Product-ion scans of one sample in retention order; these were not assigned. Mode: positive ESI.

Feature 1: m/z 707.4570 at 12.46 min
1) 108.086=51
2) 166.121=44
3) 194.999=41
4) 196.132=49
5) 228.812=43
6) 257.094=38
7) 276.147=57
8) 410.250=100
9) 445.295=70
10) 507.289=69
11) 549.275=56
12) 669.764=75
13) 680.534=46
14) 689.680=52

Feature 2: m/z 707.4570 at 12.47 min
1) 149.132=96
2) 225.226=74
3) 271.100=59
4) 297.129=47
5) 313.283=100
6) 376.144=49
7) 413.286=47
8) 432.457=100
9) 567.487=49
10) 605.252=49
11) 621.660=51
12) 623.419=67
13) 671.185=61
14) 671.438=53

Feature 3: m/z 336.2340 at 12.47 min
1) 81.067=13
2) 142.132=12
3) 160.082=12
4) 164.086=11
5) 164.118=21
6) 172.124=9
7) 192.143=11
8) 193.086=11
9) 235.130=16
10) 249.148=11
11) 251.123=9
12) 253.118=15
13) 292.204=15
14) 336.237=100

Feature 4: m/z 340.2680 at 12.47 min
1) 61.085=62
2) 81.073=51
3) 126.974=46
4) 139.154=44
5) 161.085=44
6) 177.170=74
7) 224.151=51
8) 243.076=46
9) 245.206=59
10) 267.130=100
11) 294.148=51
12) 295.158=61
13) 301.078=80
14) 322.250=57

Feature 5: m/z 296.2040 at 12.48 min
1) 88.078=7
2) 102.088=7
3) 135.083=5
4) 144.143=6
5) 157.100=3
6) 163.092=3
7) 210.134=5
8) 212.236=6
9) 224.144=8
10) 254.182=4
11) 256.265=100
12) 266.098=8
13) 268.127=4
14) 281.124=7

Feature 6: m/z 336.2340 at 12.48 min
1) 79.054=35
2) 105.067=34
3) 109.101=40
4) 120.090=37
5) 154.132=36
6) 161.107=69
7) 186.128=41
8) 191.117=37
9) 237.120=47
10) 250.159=48
11) 263.169=65
12) 280.204=39
13) 307.239=50
14) 336.230=100

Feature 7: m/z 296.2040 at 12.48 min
1) 97.070=11
2) 97.098=13
3) 102.090=12
4) 123.121=17
5) 129.076=12
6) 133.068=13
7) 143.077=10
8) 165.093=10
9) 210.137=17
10) 237.218=9
11) 252.180=11
12) 256.268=100
13) 266.098=15
14) 268.191=12

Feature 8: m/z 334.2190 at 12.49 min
1) 165.094=19
2) 185.110=32
3) 199.151=21
4) 206.107=19
5) 225.139=54
6) 237.148=20
7) 249.154=25
8) 264.237=22
9) 278.189=24
10) 279.177=18
11) 279.209=33
12) 293.198=24
13) 319.140=24
14) 334.214=100

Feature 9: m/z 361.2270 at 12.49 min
1) 137.143=29
2) 149.045=23
3) 161.040=48
4) 175.059=100
5) 189.067=31
6) 189.076=41
7) 217.100=41
8) 223.152=36
9) 231.124=34
10) 232.205=26
11) 273.171=47
12) 344.250=68
13) 344.263=28
14) 345.252=27

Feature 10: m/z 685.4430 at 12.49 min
1) 127.112=53
2) 190.056=55
3) 199.105=85
4) 265.257=62
5) 343.211=45
6) 374.121=53
7) 401.240=87
8) 477.230=60
9) 489.264=100
10) 490.107=45
11) 493.247=47
12) 560.324=47
13) 624.425=49
14) 668.414=74

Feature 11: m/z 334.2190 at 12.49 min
1) 135.033=57
2) 163.063=31
3) 176.051=33
4) 199.143=41
5) 209.145=62
6) 238.135=34
7) 277.177=50
8) 294.111=45
9) 299.203=50
10) 301.256=38
11) 304.212=60
12) 317.222=50
13) 319.235=100
14) 334.215=84

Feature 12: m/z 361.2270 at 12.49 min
1) 97.102=44
2) 161.046=40
3) 161.055=57
4) 175.057=86
5) 176.061=29
6) 189.072=37
7) 189.082=79
8) 205.109=44
9) 218.114=100
10) 231.122=60
11) 232.127=29
12) 273.164=47
13) 287.188=29
14) 344.255=55

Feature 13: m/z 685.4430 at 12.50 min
1) 131.071=59
2) 225.098=100
3) 225.179=65
4) 301.080=76
5) 429.203=71
6) 430.216=68
7) 496.336=59
8) 551.379=71
9) 568.228=59
10) 583.060=68
11) 625.973=82
12) 643.462=74
13) 644.365=59
14) 657.388=74

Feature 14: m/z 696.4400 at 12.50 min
1) 131.076=18
2) 147.108=23
3) 200.151=100
4) 211.149=20
5) 311.292=65
6) 363.275=34
7) 389.267=26
8) 398.241=32
9) 432.201=20
10) 437.012=19
11) 447.207=37
12) 497.323=25
13) 581.291=21
14) 696.445=19

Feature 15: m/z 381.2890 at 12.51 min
1) 93.072=43
2) 95.083=55
3) 95.094=58
4) 111.118=100
5) 113.050=45
6) 147.110=41
7) 151.150=63
8) 214.144=62
9) 215.146=51
10) 307.159=45
11) 332.332=41
12) 341.288=50
13) 364.157=95
14) 367.224=45

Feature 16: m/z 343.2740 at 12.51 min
1) 69.066=25
2) 85.106=38
3) 91.022=25
4) 134.106=35
5) 135.117=31
6) 149.104=29
7) 161.101=25
8) 161.137=25
9) 175.038=36
10) 185.133=28
11) 219.161=28
12) 231.091=52
13) 268.000=100
14) 302.086=63

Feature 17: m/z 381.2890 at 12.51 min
1) 81.074=62
2) 111.120=64
3) 121.101=54
4) 135.119=72
5) 142.003=54
6) 155.095=62
7) 161.107=100
8) 180.191=90
9) 219.210=85
10) 251.188=61
11) 312.215=71
12) 341.169=59
13) 341.289=84
14) 363.327=57

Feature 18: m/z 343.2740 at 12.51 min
1) 85.008=41
2) 102.096=39
3) 109.103=77
4) 116.048=36
5) 116.059=91
6) 133.105=51
7) 151.109=37
8) 151.153=35
9) 152.148=41
10) 217.101=47
11) 233.139=48
12) 273.168=100
13) 273.245=53
14) 309.184=81

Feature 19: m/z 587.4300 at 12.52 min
1) 133.081=66
2) 145.100=55
3) 221.047=57
4) 237.188=68
5) 242.104=55
6) 269.207=64
7) 284.203=100
8) 327.088=59
9) 350.300=71
10) 355.341=55
11) 371.171=64
12) 408.259=84
13) 411.130=59
14) 419.169=57

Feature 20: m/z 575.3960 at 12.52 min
1) 132.048=43
2) 135.088=84
3) 157.097=43
4) 164.150=44
5) 236.131=43
6) 250.947=66
7) 254.128=43
8) 355.162=46
9) 397.249=75
10) 474.008=48
11) 477.259=56
12) 534.329=57
13) 535.329=100
14) 543.264=46

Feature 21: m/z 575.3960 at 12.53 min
1) 73.066=58
2) 203.170=43
3) 208.059=48
4) 342.100=52
5) 352.169=52
6) 403.282=45
7) 405.318=55
8) 409.801=100
9) 465.361=78
10) 472.217=42
11) 487.328=48
12) 499.340=55
13) 503.448=50
14) 547.341=70

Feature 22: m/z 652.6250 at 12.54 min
1) 144.872=2
2) 313.264=3
3) 411.226=2
4) 488.518=100
5) 488.551=7
6) 489.527=17

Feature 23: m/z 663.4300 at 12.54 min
1) 154.086=63
2) 250.149=49
3) 294.094=53
4) 301.097=100
5) 354.354=49
6) 356.230=57
7) 362.150=59
8) 390.317=51
9) 460.231=84
10) 517.367=59
11) 573.358=59
12) 580.936=61
13) 583.369=57
14) 646.890=78

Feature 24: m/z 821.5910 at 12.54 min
1) 175.133=4
2) 189.141=2
3) 226.166=2
4) 295.208=2
5) 377.321=2
6) 420.245=2
7) 541.372=6
8) 607.368=2
9) 611.348=2
10) 670.448=2
11) 731.637=2
12) 765.327=2
13) 788.029=2
14) 821.594=100

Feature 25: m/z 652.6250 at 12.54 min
1) 311.302=4
2) 488.520=100
3) 489.515=14
4) 489.534=19
5) 585.294=3

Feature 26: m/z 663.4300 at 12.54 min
1) 249.183=37
2) 256.209=41
3) 301.075=41
4) 379.287=33
5) 395.693=37
6) 465.290=41
7) 507.098=35
8) 556.687=65
9) 583.392=38
10) 594.833=100
11) 603.266=38
12) 604.465=33
13) 645.422=47
14) 649.644=48

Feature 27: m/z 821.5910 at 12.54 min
1) 205.156=6
2) 220.929=3
3) 294.188=3
4) 431.272=3
5) 458.282=3
6) 479.738=5
7) 528.866=4
8) 676.947=3
9) 682.943=5
10) 776.478=6
11) 776.560=6
12) 815.533=4
13) 817.164=3
14) 821.595=100

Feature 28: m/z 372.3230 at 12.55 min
1) 107.047=9
2) 137.065=9
3) 163.058=11
4) 175.062=20
5) 201.076=21
6) 258.204=9
7) 260.251=11
8) 299.184=10
9) 332.305=16
10) 333.225=8
11) 341.236=11
12) 356.265=15
13) 356.343=7
14) 372.319=100

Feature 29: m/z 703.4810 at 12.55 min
1) 276.115=16
2) 302.096=15
3) 328.223=31
4) 492.469=15
5) 510.483=80
6) 510.506=55
7) 528.483=27
8) 528.503=100
9) 563.132=15
10) 563.460=34
11) 563.493=42
12) 563.520=44
13) 602.903=16
14) 645.390=15

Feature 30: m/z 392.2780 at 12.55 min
1) 95.086=100
2) 121.105=90
3) 123.113=66
4) 139.140=94
5) 143.049=58
6) 191.187=74
7) 193.078=48
8) 202.168=48
9) 219.200=53
10) 231.178=48
11) 310.350=79
12) 375.081=56
13) 375.119=63
14) 379.204=60

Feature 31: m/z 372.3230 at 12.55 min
1) 147.029=4
2) 161.046=5
3) 175.060=9
4) 189.071=14
5) 217.098=6
6) 217.107=6
7) 229.108=4
8) 243.125=5
9) 245.144=15
10) 260.239=5
11) 285.170=5
12) 313.202=6
13) 356.266=6
14) 372.327=100

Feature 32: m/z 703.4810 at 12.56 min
1) 251.200=5
2) 265.149=5
3) 277.189=7
4) 457.825=11
5) 463.189=7
6) 492.481=10
7) 510.488=100
8) 528.500=55
9) 528.527=7
10) 563.484=13
11) 563.502=24
12) 630.336=5
13) 645.010=7
14) 703.482=68

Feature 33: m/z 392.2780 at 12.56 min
1) 95.084=100
2) 109.103=44
3) 127.041=30
4) 138.142=34
5) 150.095=58
6) 155.092=30
7) 201.137=28
8) 219.205=49
9) 244.220=27
10) 256.215=28
11) 281.206=34
12) 286.260=28
13) 341.316=29
14) 375.287=33

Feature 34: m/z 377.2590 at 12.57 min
1) 71.086=24
2) 95.084=16
3) 107.089=18
4) 137.042=24
5) 149.047=28
6) 149.133=19
7) 150.052=16
8) 151.060=18
9) 163.058=100
10) 177.076=40
11) 219.132=18
12) 249.180=25
13) 297.714=18
14) 360.262=18

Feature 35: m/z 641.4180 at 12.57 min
1) 97.100=55
2) 115.086=80
3) 195.034=75
4) 300.302=64
5) 311.297=82
6) 371.258=84
7) 389.191=75
8) 453.319=61
9) 478.554=89
10) 512.783=68
11) 594.397=100
12) 600.372=77
13) 612.387=86
14) 620.908=57

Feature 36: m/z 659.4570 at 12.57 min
1) 119.095=100
2) 134.091=43
3) 155.104=57
4) 229.073=46
5) 280.149=44
6) 301.070=64
7) 307.155=72
8) 452.192=59
9) 492.093=51
10) 493.249=48
11) 508.947=79
12) 578.027=46
13) 581.359=72
14) 597.418=44

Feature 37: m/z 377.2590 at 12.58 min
1) 107.092=50
2) 137.034=32
3) 149.051=51
4) 151.056=38
5) 151.151=40
6) 161.131=39
7) 163.061=100
8) 177.074=96
9) 191.092=42
10) 205.101=40
11) 253.202=38
12) 261.174=55
13) 291.192=46
14) 337.249=48

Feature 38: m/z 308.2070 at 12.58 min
1) 94.037=13
2) 98.987=19
3) 158.103=13
4) 210.127=12
5) 211.136=12
6) 223.112=14
7) 236.145=14
8) 237.150=21
9) 250.170=30
10) 251.160=23
11) 251.172=12
12) 293.123=21
13) 293.210=13
14) 308.207=100

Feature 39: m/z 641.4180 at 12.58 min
1) 81.038=67
2) 175.095=53
3) 239.077=86
4) 250.080=69
5) 353.241=57
6) 482.062=69
7) 499.373=100
8) 518.382=67
9) 540.384=61
10) 562.279=80
11) 568.326=63
12) 596.431=78
13) 606.515=82
14) 624.185=55

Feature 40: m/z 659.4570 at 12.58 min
1) 59.052=53
2) 89.064=96
3) 130.097=51
4) 185.119=51
5) 257.972=45
6) 301.099=47
7) 441.325=53
8) 458.850=43
9) 465.281=64
10) 487.261=100
11) 531.380=62
12) 578.963=79
13) 603.405=74
14) 643.781=75

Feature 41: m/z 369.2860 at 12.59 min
1) 55.054=47
2) 83.087=54
3) 95.085=90
4) 105.035=42
5) 109.101=42
6) 111.120=57
7) 131.082=45
8) 149.056=44
9) 149.071=44
10) 175.124=73
11) 220.228=52
12) 267.171=100
13) 319.334=43
14) 337.211=56

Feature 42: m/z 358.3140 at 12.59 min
1) 88.027=51
2) 93.073=35
3) 111.050=32
4) 112.084=55
5) 175.065=82
6) 175.125=47
7) 188.157=54
8) 213.958=100
9) 225.091=33
10) 243.221=34
11) 296.128=58
12) 317.192=64
13) 322.221=41
14) 335.202=33

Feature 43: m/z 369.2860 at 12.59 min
1) 95.086=37
2) 97.107=34
3) 105.067=27
4) 109.102=60
5) 111.119=26
6) 123.120=39
7) 125.141=31
8) 137.132=47
9) 197.050=41
10) 259.152=29
11) 281.179=44
12) 297.281=29
13) 307.204=36
14) 369.291=100

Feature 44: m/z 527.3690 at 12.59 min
1) 80.950=52
2) 284.243=44
3) 313.979=37
4) 345.111=56
5) 394.909=75
6) 443.349=41
7) 457.830=53
8) 466.334=48
9) 490.411=100
10) 509.443=38
11) 519.350=41

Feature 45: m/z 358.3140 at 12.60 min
1) 87.033=61
2) 109.101=58
3) 116.051=73
4) 116.059=65
5) 133.107=55
6) 137.142=94
7) 161.044=92
8) 169.208=100
9) 175.052=55
10) 203.038=70
11) 203.099=67
12) 203.174=91
13) 217.186=83
14) 237.172=88

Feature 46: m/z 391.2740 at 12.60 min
1) 109.110=63
2) 149.019=41
3) 149.138=89
4) 163.055=100
5) 163.147=42
6) 175.150=67
7) 177.076=57
8) 205.105=43
9) 248.160=42
10) 299.196=55
11) 341.325=46
12) 351.264=41
13) 351.278=55
14) 373.289=51

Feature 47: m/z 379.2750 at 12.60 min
1) 256.264=100
2) 257.267=11
3) 338.343=80
4) 339.346=14

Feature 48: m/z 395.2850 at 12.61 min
1) 125.056=51
2) 133.105=79
3) 137.098=51
4) 147.116=53
5) 149.139=100
6) 206.205=62
7) 257.140=55
8) 262.178=57
9) 294.193=60
10) 354.984=74
11) 355.295=99
12) 355.309=60
13) 377.344=57
14) 378.179=85

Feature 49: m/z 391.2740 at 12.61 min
1) 133.101=74
2) 144.094=30
3) 162.064=40
4) 163.056=100
5) 165.071=36
6) 175.153=24
7) 177.070=58
8) 191.088=24
9) 261.233=37
10) 301.290=27
11) 341.316=32
12) 341.328=23
13) 350.250=29
14) 351.267=28

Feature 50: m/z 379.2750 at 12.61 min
1) 256.264=100
2) 257.270=10
3) 338.342=80
4) 339.347=15

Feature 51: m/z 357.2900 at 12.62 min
1) 71.092=23
2) 83.085=41
3) 96.088=27
4) 97.100=100
5) 101.042=30
6) 116.057=41
7) 133.068=25
8) 143.084=44
9) 165.168=30
10) 267.011=27
11) 275.149=41
12) 282.157=24
13) 325.260=30
14) 340.284=27

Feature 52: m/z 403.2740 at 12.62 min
1) 109.104=100
2) 119.089=84
3) 135.026=51
4) 163.054=69
5) 177.077=54
6) 189.072=52
7) 203.089=45
8) 205.103=46
9) 213.159=46
10) 217.194=49
11) 248.150=59
12) 287.193=61
13) 353.318=60
14) 361.265=75

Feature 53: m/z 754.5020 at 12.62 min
1) 121.102=3
2) 271.233=3
3) 318.163=3
4) 334.142=4
5) 352.129=4
6) 352.153=10
7) 590.351=4
8) 590.384=100
9) 591.374=12
10) 591.395=18
11) 624.073=5
12) 651.135=3
13) 715.779=4
14) 737.492=3

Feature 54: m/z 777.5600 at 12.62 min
1) 161.121=3
2) 233.173=3
3) 406.184=2
4) 409.277=2
5) 580.633=2
6) 601.405=2
7) 604.767=2
8) 613.376=3
9) 614.405=2
10) 622.433=3
11) 647.541=2
12) 682.502=2
13) 695.477=2
14) 777.571=100

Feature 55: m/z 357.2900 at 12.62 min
1) 62.991=35
2) 97.104=39
3) 116.052=37
4) 123.118=46
5) 131.069=30
6) 146.096=61
7) 147.083=40
8) 163.147=42
9) 193.130=38
10) 231.180=34
11) 243.158=37
12) 312.280=29
13) 316.104=100
14) 328.313=34

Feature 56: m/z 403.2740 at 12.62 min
1) 149.062=53
2) 153.038=38
3) 163.058=42
4) 175.055=38
5) 177.099=60
6) 181.073=100
7) 203.089=94
8) 227.183=67
9) 245.132=60
10) 297.276=53
11) 303.215=67
12) 363.259=84
13) 363.273=69
14) 386.310=58

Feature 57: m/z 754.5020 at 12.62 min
1) 175.132=5
2) 334.139=9
3) 500.322=5
4) 587.963=5
5) 590.384=100
6) 590.429=7
7) 591.367=5
8) 591.392=28
9) 638.095=7
10) 646.392=14
11) 654.160=8
12) 673.853=4
13) 736.456=5
14) 754.500=72

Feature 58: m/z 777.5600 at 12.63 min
1) 89.000=2
2) 115.078=3
3) 159.140=2
4) 175.138=2
5) 504.342=4
6) 507.295=2
7) 585.296=2
8) 613.362=4
9) 613.578=2
10) 614.378=3
11) 670.077=3
12) 734.530=4
13) 764.415=3
14) 777.567=100

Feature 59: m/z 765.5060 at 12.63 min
1) 175.135=96
2) 196.138=57
3) 245.136=55
4) 301.175=57
5) 377.293=79
6) 385.096=55
7) 391.295=74
8) 399.208=100
9) 443.293=89
10) 495.188=66
11) 568.835=55
12) 670.519=55
13) 707.337=57
14) 708.540=100

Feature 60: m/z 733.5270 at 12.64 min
1) 115.075=39
2) 117.095=53
3) 165.098=99
4) 308.220=33
5) 389.254=53
6) 413.237=40
7) 535.513=51
8) 553.505=100
9) 572.510=31
10) 575.510=57
11) 588.362=32
12) 592.543=49
13) 599.370=35
14) 677.356=42

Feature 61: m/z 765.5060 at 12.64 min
1) 149.108=1
2) 194.090=1
3) 224.132=1
4) 233.174=1
5) 271.016=1
6) 299.199=3
7) 449.008=1
8) 488.387=2
9) 560.383=3
10) 599.340=1
11) 604.445=3
12) 706.902=1
13) 725.730=3
14) 765.515=100

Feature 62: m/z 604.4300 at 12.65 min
1) 96.044=49
2) 272.940=51
3) 276.953=48
4) 279.192=49
5) 319.228=44
6) 348.219=57
7) 355.221=77
8) 377.212=49
9) 411.310=46
10) 479.865=69
11) 506.371=54
12) 517.416=66
13) 586.471=82
14) 587.392=100

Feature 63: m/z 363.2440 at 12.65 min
1) 134.106=42
2) 147.119=39
3) 149.036=29
4) 163.057=28
5) 173.100=28
6) 177.076=100
7) 187.155=29
8) 191.093=44
9) 219.120=36
10) 230.202=38
11) 251.043=35
12) 277.074=35
13) 313.313=32
14) 346.254=42

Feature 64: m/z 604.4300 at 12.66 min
1) 101.065=26
2) 175.137=20
3) 202.050=28
4) 206.088=28
5) 212.952=19
6) 292.182=29
7) 292.192=100
8) 341.181=29
9) 348.318=16
10) 400.313=18
11) 447.426=17
12) 560.377=42
13) 587.457=26
14) 588.328=18

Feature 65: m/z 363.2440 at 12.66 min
1) 90.983=32
2) 95.086=72
3) 135.120=57
4) 159.116=58
5) 159.124=32
6) 165.082=40
7) 177.076=100
8) 211.153=29
9) 247.156=55
10) 267.286=29
11) 279.183=100
12) 290.193=50
13) 331.194=32
14) 363.240=45

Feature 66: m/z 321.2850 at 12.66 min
1) 69.070=31
2) 79.054=18
3) 81.071=56
4) 83.085=43
5) 93.070=25
6) 95.088=100
7) 97.101=37
8) 107.085=25
9) 109.101=45
10) 109.108=19
11) 121.102=27
12) 135.120=21
13) 149.135=16
14) 281.053=25

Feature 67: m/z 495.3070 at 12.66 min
1) 133.087=3
2) 271.080=22
3) 281.140=2
4) 323.194=3
5) 337.205=3
6) 383.206=100
7) 384.211=13

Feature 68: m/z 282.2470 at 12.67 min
1) 69.069=38
2) 83.085=96
3) 97.061=49
4) 100.075=44
5) 109.107=37
6) 119.090=33
7) 134.095=69
8) 142.118=39
9) 166.074=40
10) 211.133=100
11) 213.896=37
12) 241.122=41
13) 250.976=33
14) 267.200=74

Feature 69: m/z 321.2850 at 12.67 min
1) 69.069=51
2) 79.057=24
3) 81.071=74
4) 83.086=46
5) 93.071=56
6) 95.085=100
7) 97.100=50
8) 107.085=40
9) 109.101=44
10) 111.117=26
11) 121.102=65
12) 123.118=23
13) 135.118=39
14) 149.133=23

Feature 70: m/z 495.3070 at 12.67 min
1) 253.062=2
2) 271.083=12
3) 272.082=3
4) 337.200=5
5) 337.212=3
6) 383.206=100
7) 384.207=14

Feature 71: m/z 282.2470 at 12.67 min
1) 69.069=75
2) 93.069=56
3) 93.079=52
4) 95.083=100
5) 97.067=47
6) 100.073=45
7) 107.083=100
8) 107.093=71
9) 111.084=76
10) 128.148=87
11) 134.096=51
12) 239.176=43
13) 267.107=63
14) 267.190=47

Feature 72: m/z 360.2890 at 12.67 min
1) 81.076=23
2) 87.011=23
3) 97.102=44
4) 117.073=16
5) 135.031=25
6) 147.122=20
7) 161.042=39
8) 163.063=24
9) 175.057=73
10) 176.080=18
11) 203.090=28
12) 262.265=15
13) 303.211=17
14) 344.257=100

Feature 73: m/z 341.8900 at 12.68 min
1) 69.074=36
2) 70.075=39
3) 73.054=36
4) 77.038=35
5) 86.093=33
6) 107.085=66
7) 109.101=40
8) 124.108=41
9) 136.120=47
10) 273.177=80
11) 299.170=72
12) 301.073=100
13) 302.088=34
14) 313.175=50

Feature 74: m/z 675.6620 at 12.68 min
1) 303.306=7
2) 321.317=16
3) 338.342=100
4) 339.345=15

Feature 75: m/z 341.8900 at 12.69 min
1) 59.070=23
2) 62.994=27
3) 71.080=17
4) 94.080=20
5) 95.087=20
6) 96.087=26
7) 98.108=33
8) 113.131=20
9) 138.128=25
10) 226.087=31
11) 230.074=19
12) 301.076=100
13) 306.304=23
14) 311.215=20

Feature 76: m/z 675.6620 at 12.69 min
1) 303.306=6
2) 321.315=22
3) 322.320=3
4) 338.342=100
5) 339.347=17

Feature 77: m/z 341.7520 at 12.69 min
1) 69.068=38
2) 83.082=36
3) 96.096=80
4) 97.101=42
5) 98.072=48
6) 181.059=95
7) 207.110=34
8) 242.180=54
9) 281.013=48
10) 298.253=38
11) 300.317=42
12) 301.069=85
13) 301.078=100
14) 301.091=51

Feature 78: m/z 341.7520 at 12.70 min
1) 107.088=31
2) 117.100=16
3) 133.037=18
4) 140.114=15
5) 142.130=16
6) 144.083=15
7) 149.132=20
8) 158.094=17
9) 230.115=17
10) 250.147=17
11) 299.353=17
12) 301.074=100
13) 301.088=49
14) 323.290=26

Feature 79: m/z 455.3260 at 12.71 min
1) 91.054=8
2) 95.085=9
3) 113.013=9
4) 302.150=8
5) 374.291=8
6) 393.213=11
7) 413.283=8
8) 414.267=33
9) 414.282=100
10) 415.263=25
11) 415.298=91
12) 415.318=36
13) 416.288=8
14) 416.313=9

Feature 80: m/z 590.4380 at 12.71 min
1) 97.106=14
2) 149.101=16
3) 164.125=26
4) 307.068=22
5) 311.289=15
6) 402.183=67
7) 402.312=14
8) 512.837=20
9) 522.343=15
10) 527.394=28
11) 531.456=15
12) 533.347=41
13) 560.354=18
14) 590.432=100

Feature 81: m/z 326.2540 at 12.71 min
1) 85.101=10
2) 158.159=14
3) 201.021=10
4) 201.116=10
5) 212.208=11
6) 214.077=15
7) 227.188=14
8) 239.171=9
9) 255.195=8
10) 270.284=100
11) 283.140=12
12) 284.294=8
13) 285.099=12
14) 310.262=12

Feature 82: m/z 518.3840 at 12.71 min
1) 70.073=33
2) 123.110=38
3) 147.035=40
4) 149.137=34
5) 175.028=56
6) 185.084=100
7) 203.090=54
8) 210.025=35
9) 250.063=33
10) 350.105=50
11) 410.258=43
12) 444.213=33
13) 486.369=78
14) 501.367=41

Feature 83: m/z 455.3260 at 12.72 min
1) 170.073=23
2) 185.135=8
3) 227.198=6
4) 232.112=6
5) 256.261=8
6) 344.150=9
7) 395.375=6
8) 414.268=100
9) 414.294=64
10) 414.306=20
11) 415.236=7
12) 415.272=36
13) 415.303=61
14) 416.115=6

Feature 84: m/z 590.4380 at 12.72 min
1) 83.092=27
2) 195.130=16
3) 202.159=14
4) 295.186=19
5) 306.210=15
6) 313.079=16
7) 335.273=14
8) 366.156=42
9) 411.248=14
10) 420.293=27
11) 530.408=19
12) 545.749=15
13) 573.360=15
14) 590.434=100

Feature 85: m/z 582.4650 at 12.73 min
1) 146.062=11
2) 152.111=100
3) 252.197=66
4) 252.208=19
5) 270.212=27
6) 293.027=12
7) 304.162=9
8) 326.232=21
9) 327.235=14
10) 414.349=8
11) 524.412=9
12) 564.469=24
13) 564.488=9
14) 582.459=31

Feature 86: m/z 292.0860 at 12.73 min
1) 91.055=28
2) 107.089=20
3) 111.125=30
4) 131.076=36
5) 141.077=23
6) 221.124=19
7) 235.128=27
8) 236.143=36
9) 249.145=35
10) 249.158=30
11) 250.163=25
12) 251.055=60
13) 276.089=34
14) 277.088=100

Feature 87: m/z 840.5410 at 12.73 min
1) 117.090=1
2) 468.216=1
3) 561.461=1
4) 597.377=1
5) 619.335=1
6) 629.488=1
7) 642.411=1
8) 690.190=2
9) 702.522=1
10) 724.236=1
11) 757.264=2
12) 779.175=2
13) 780.689=1
14) 840.540=100

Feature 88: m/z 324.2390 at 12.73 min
1) 140.027=24
2) 157.095=29
3) 159.118=19
4) 171.109=21
5) 198.070=26
6) 224.159=19
7) 240.090=19
8) 253.116=17
9) 280.202=27
10) 283.272=100
11) 284.269=19
12) 284.304=37
13) 310.169=34
14) 324.236=60

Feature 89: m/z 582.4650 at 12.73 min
1) 152.108=100
2) 153.121=10
3) 251.165=12
4) 252.194=28
5) 252.209=27
6) 262.171=12
7) 270.208=26
8) 313.269=13
9) 326.238=21
10) 371.235=10
11) 397.243=13
12) 554.332=12
13) 555.370=29
14) 565.508=13

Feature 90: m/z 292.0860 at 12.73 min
1) 79.059=18
2) 81.073=25
3) 95.040=15
4) 156.086=17
5) 210.127=20
6) 220.113=20
7) 249.143=30
8) 249.157=33
9) 250.166=19
10) 250.243=16
11) 264.180=35
12) 277.092=100
13) 278.085=26
14) 286.717=23

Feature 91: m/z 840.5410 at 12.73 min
1) 101.073=1
2) 309.188=1
3) 422.311=1
4) 434.203=1
5) 559.464=1
6) 588.688=2
7) 610.338=1
8) 622.098=1
9) 643.211=1
10) 667.379=1
11) 677.281=2
12) 755.912=1
13) 811.541=1
14) 840.538=100

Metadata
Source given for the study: cover crops
Study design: Root exudates of about 19 cover crop species were profiled by untapped LC-MS/MS in data-dependent acquisition mode. Each species has about three replicates, alongside pooled QC and blank samples. The design supports comparing exudate profiles between species.
Preparation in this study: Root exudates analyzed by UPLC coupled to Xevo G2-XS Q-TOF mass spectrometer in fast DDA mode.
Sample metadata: material: root exudate
Data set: CoverCrop RootExudates LCMS/MS DDA
MassIVE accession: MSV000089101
